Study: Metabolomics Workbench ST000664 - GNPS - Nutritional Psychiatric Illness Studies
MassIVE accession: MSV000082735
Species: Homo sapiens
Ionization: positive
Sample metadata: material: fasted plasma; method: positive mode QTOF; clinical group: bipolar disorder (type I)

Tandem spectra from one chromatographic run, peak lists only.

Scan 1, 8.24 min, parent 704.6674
m/z          int
-------------------------
704.6616     100
184.0727     12
59.0630      9
370.3585     3
185.0742     2
628.6067     2
262.2519     2
558.4088     1
510.3574     1
264.2711     1
369.3539     1
646.6138     1
335.2170     1
702.3459     1
174.1518     1
645.4282     1

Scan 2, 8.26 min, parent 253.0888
m/z          int
-------------------------
195.0368     100
116.9687     69
59.0633      45
253.0896     11
134.9785     5

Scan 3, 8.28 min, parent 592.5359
m/z          int
-------------------------
592.5328     100
59.0631      24
475.4100     8
476.4135     8
419.3508     8
60.0658      7
62.0627      5
534.3580     4
237.2358     3
264.2758     2
251.2670     2
430.3730     2
426.3188     2

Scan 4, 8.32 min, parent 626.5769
m/z          int
-------------------------
591.5325     100
626.5721     27
327.2896     21
339.2891     17
609.5446     5

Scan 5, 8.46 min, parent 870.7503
m/z          int
-------------------------
870.7439     100
812.6117     20
794.6799     10
632.6295     4
184.0710     3
59.0631      3
837.6795     2
834.6838     2
812.6931     1
614.6188     1
838.6918     1
839.6790     1
650.6347     1
812.7223     1
264.2690     1
810.6519     1

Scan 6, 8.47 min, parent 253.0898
m/z          int
-------------------------
195.0369     100
116.9685     68
59.0633      42
253.0913     11
134.9787     5

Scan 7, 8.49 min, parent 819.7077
m/z          int
-------------------------
819.7072     100
184.0725     19
761.5801     14
815.6992     13
185.0756     6
801.6730     6
186.0786     5
778.6105     3
801.6970     3
760.5953     2
764.5966     2
187.0832     1
817.0999     1
815.6501     1
800.6470     1
760.5494     1

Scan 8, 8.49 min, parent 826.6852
m/z          int
-------------------------
815.6932     100
184.0728     34
778.6064     26
654.6125     13
816.6994     6

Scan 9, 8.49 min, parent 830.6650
m/z          int
-------------------------
823.6624     100
184.0734     45
772.5976     31
771.5112     24
654.6199     22
779.6219     21
764.5847     16
650.6496     16
772.6179     16
778.6293     16
647.5049     15
824.6556     15
787.5698     15
778.6022     15
668.6486     13
822.7131     13
821.6412     13
185.0733     9
772.5708     8
640.5854     8
764.6071     7
823.7324     6
822.6801     6
821.7158     5
813.6654     5
778.5402     5

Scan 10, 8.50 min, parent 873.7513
m/z          int
-------------------------
815.6972     100
873.7475     15
184.0733     14

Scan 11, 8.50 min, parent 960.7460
m/z          int
-------------------------
902.7007     100
960.7583     16
900.6455     13
184.0730     6
815.6949     5

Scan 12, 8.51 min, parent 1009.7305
m/z          int
-------------------------
815.6950     100
1009.7191    30
184.0728     13

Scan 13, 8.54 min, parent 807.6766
m/z          int
-------------------------
807.6793     100
184.0737     6
747.6042     5
59.0631      4
748.5731     4
748.4937     3
624.5707     2
764.5750     2
624.4863     2
745.5692     2
624.5113     2
745.5152     1
185.0798     1
645.5565     1
772.4161     1
747.5685     1
790.5468     1
777.5532     1
624.5330     1
777.6575     1
533.4086     1
747.5132     1
430.3414     1
696.3206     1
748.6398     1
742.4048     1
738.6334     1
649.9595     1

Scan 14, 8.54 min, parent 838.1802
m/z          int
-------------------------
778.6058     100
654.6151     61
779.6118     44
655.6182     21
838.1829     19
644.5952     6

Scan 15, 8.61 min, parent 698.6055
m/z          int
-------------------------
369.3508     100
698.6038     56
663.5655     13
295.2259     7

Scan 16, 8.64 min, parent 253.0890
m/z          int
-------------------------
195.0373     100
116.9686     70
59.0634      46
253.0907     10
134.9791     6

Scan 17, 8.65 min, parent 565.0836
m/z          int
-------------------------
371.0546     100
195.0360     25
329.0090     14
311.0001     6
565.0897     5

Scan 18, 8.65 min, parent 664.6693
m/z          int
-------------------------
664.6694     100
646.6361     28
59.0628      12
629.5389     7
278.2820     5
279.2884     5
647.5555     4
628.6281     3
496.2680     3
647.6647     2
280.2876     2
606.6216     2
552.3265     2
551.3303     1

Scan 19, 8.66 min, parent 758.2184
m/z          int
-------------------------
758.2207     100
281.0507     14
503.1081     12
184.0734     11
429.0864     9
341.0179     7
355.0690     6
415.0377     6
221.0848     2
299.0612     2
326.9671     2
207.0327     1
147.0649     1
266.9995     1
755.7913     1
741.2141     1
149.0434     1
295.0966     1
359.0221     1

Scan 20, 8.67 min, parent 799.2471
m/z          int
-------------------------
799.2448     100
411.0470     95
217.0185     51
605.0739     30
59.0627      9
587.0565     7
184.0733     6

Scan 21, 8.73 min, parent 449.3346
m/z          int
-------------------------
59.0631      100
195.0383     37
428.8291     28
410.3255     28
197.0367     25
255.0955     19
428.3509     18
116.9719     17
431.0268     8
419.3311     8
254.0921     5

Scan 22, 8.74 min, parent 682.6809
m/z          int
-------------------------
682.6780     100
619.6174     23
59.0623      17
264.2692     14
637.6378     11
665.4523     9
664.6548     4
553.3430     4
496.2721     4
665.4780     3
282.2807     3
624.6178     3
265.2784     2
497.2535     2
647.5954     2
647.5560     2
339.2937     1
579.5185     1
563.2715     1
609.4116     1
369.3532     1
609.3876     1
618.6324     1
589.6136     1

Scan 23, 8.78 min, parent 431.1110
m/z          int
-------------------------
237.0824     100
195.0357     65
116.9682     15
431.1118     12

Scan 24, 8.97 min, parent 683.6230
m/z          int
-------------------------
683.6144     100
672.6287     60
386.3491     27
578.5108     19
385.3445     18
384.3250     10
59.0627      8
410.3302     7
367.3395     6
409.3257     5
385.3787     4
579.5442     4
304.2733     4
383.3188     3
666.4483     3

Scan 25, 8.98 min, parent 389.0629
m/z          int
-------------------------
195.0361     100
116.9686     25
371.0528     19
389.0648     7

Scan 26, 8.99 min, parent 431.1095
m/z          int
-------------------------
237.0813     100
195.0348     59
116.9681     16
431.1122     14
134.9776     5

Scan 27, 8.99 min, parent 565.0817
m/z          int
-------------------------
371.0541     100
195.0352     27
329.0051     10
565.0768     8
311.0001     5

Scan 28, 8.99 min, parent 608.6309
m/z          int
-------------------------
608.6273     100
590.6151     22
268.2986     19
340.3568     8
590.6452     5
286.3107     5
591.3405     2
414.2814     2
269.2806     1

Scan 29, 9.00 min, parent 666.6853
m/z          int
-------------------------
666.6776     100
59.0635      21
369.3524     19
311.2962     9
648.6519     9
606.9965     4
607.5826     4
649.5555     2
649.5759     2
631.5344     2
648.6105     2
235.2361     1
237.0872     1

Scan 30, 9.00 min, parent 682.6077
m/z          int
-------------------------
385.3452     100
367.3439     36
664.6513     26
409.3275     25
577.5310     25
577.5058     23
283.2404     10
383.3293     9
665.4675     8
370.3481     8
553.3334     8
177.1646     7
255.2139     7
665.4446     6
523.4751     6
203.1819     5
427.0147     5
383.3140     5
215.1723     5
381.3015     5
187.1437     4
300.2920     4
217.1980     4
609.3964     4

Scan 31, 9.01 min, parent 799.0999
m/z          int
-------------------------
411.0457     100
217.0175     51
605.0743     33
799.1059     15
587.0588     6

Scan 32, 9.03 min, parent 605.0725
m/z          int
-------------------------
217.0174     100
411.0466     89
605.0745     12

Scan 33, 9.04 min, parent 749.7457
m/z          int
-------------------------
632.6301     100
650.6378     30
749.7444     25
264.2692     23
614.6131     5

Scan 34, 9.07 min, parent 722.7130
m/z          int
-------------------------
722.7095     100
59.0629      11
646.6440     4
705.5048     3
607.5657     2
278.2834     1
369.3506     1
704.6931     1
720.3877     1
664.6456     1
635.6514     1

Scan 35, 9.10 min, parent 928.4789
m/z          int
-------------------------
928.4742     100
901.4626     13
869.6405     9
870.4261     5
59.0632      4
870.6798     3
843.4075     3
734.5734     2
870.7163     2
723.6628     1
868.5526     1
911.7204     1
655.4926     1
925.7303     1
861.4332     1
745.6455     1
184.0671     1
629.4677     1
631.4836     1

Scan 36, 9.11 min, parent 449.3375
m/z          int
-------------------------
59.0628      100
449.3378     87
197.0445     11
195.0405     10
196.0334     4

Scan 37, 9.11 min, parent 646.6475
m/z          int
-------------------------
646.6447     100
278.2838     28
628.6343     14
264.2687     8
370.3543     4
266.2827     3
292.2960     3
369.3574     2
252.2787     2
282.2751     2
616.6341     2
296.3020     2
368.3924     2
453.0861     1
392.3910     1

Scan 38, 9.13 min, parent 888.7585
m/z          int
-------------------------
853.7241     100
888.7516     84
830.7137     15
575.5020     13
597.4857     11
590.4863     10
601.5081     6
871.7187     6
573.4874     6
591.4822     5
589.4767     5
599.5001     5

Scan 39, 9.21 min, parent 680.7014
m/z          int
-------------------------
663.4499     100
680.6954     74
607.3890     34
495.2652     26
551.3274     21
367.3359     17
369.3502     14
59.0632      9
645.5546     5
439.2011     5
383.3249     5
621.0415     4

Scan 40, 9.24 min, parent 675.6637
m/z          int
-------------------------
640.6259     100
360.3523     36
675.6633     10

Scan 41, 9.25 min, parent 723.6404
m/z          int
-------------------------
723.6364     100
59.0627      13
706.4977     6
608.5555     4
335.2133     3
608.5768     2
664.6177     1
608.5956     1
681.6226     1
663.6292     1
195.0343     1
665.6332     1
529.2501     1
721.3149     1
60.0667      1

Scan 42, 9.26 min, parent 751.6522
m/z          int
-------------------------
751.6570     100
59.0627      20
710.3588     17
691.5217     11
733.5011     7
221.0519     4
264.2667     2
94.0664      2

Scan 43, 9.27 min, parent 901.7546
m/z          int
-------------------------
901.7555     100
842.5981     14
603.5235     9
602.5137     7
841.5922     6
842.6472     5
839.5162     5
604.5131     5
866.7450     4
602.4738     4
884.7539     4
604.5296     4
781.5445     4
429.3593     3
590.4854     3
640.6063     3
59.0632      3
680.6050     3
866.7076     3
841.6440     3
616.4938     2
884.7226     2
883.5488     2
237.0836     2
253.0891     2
681.6496     2
614.4789     2
602.6139     2

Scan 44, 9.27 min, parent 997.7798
m/z          int
-------------------------
997.7733     100
429.3725     74
445.3687     31
430.3774     26
488.4303     12
504.4277     6

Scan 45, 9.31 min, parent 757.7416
m/z          int
-------------------------
757.7420     100
697.5865     32
100.1126     30
337.2427     13
338.2445     9
356.2562     3
355.2577     3
696.5873     2
184.0725     2
83.0861      2
715.6018     2
417.3156     1

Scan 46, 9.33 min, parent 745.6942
m/z          int
-------------------------
745.7043     100
88.0759      28
184.0748     15
430.0933     5
696.6136     1
639.6228     1

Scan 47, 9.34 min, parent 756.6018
m/z          int
-------------------------
756.6013     100
696.5862     32
337.2416     18
355.2513     5
397.2862     3
184.0762     2

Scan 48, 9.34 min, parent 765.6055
m/z          int
-------------------------
680.6199     100
765.6006     69
703.5973     12
580.5398     7
683.6339     5

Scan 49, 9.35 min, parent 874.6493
m/z          int
-------------------------
874.6487     100
680.6198     98
217.0175     48

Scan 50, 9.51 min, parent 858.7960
m/z          int
-------------------------
547.4710     100
858.7929     50
549.4865     43
841.6894     26
575.5010     22
195.0360     14
599.5043     8
601.5172     5
184.0728     5
613.4818     4

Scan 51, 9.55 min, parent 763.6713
m/z          int
-------------------------
184.0735     100
681.6205     77
490.4005     39
604.5258     33
576.5088     33
575.4868     25
681.6613     25
185.0773     23
100.1137     22
761.1558     20
578.5278     18
466.3890     18
549.4943     16
745.7454     16
369.3540     15
370.3532     13
550.5059     13
492.4167     12
59.0614      11
522.4646     11
746.6519     11
464.4056     9
680.6138     9
550.4896     8
745.7236     8
465.3933     7
745.7012     7
703.5240     6
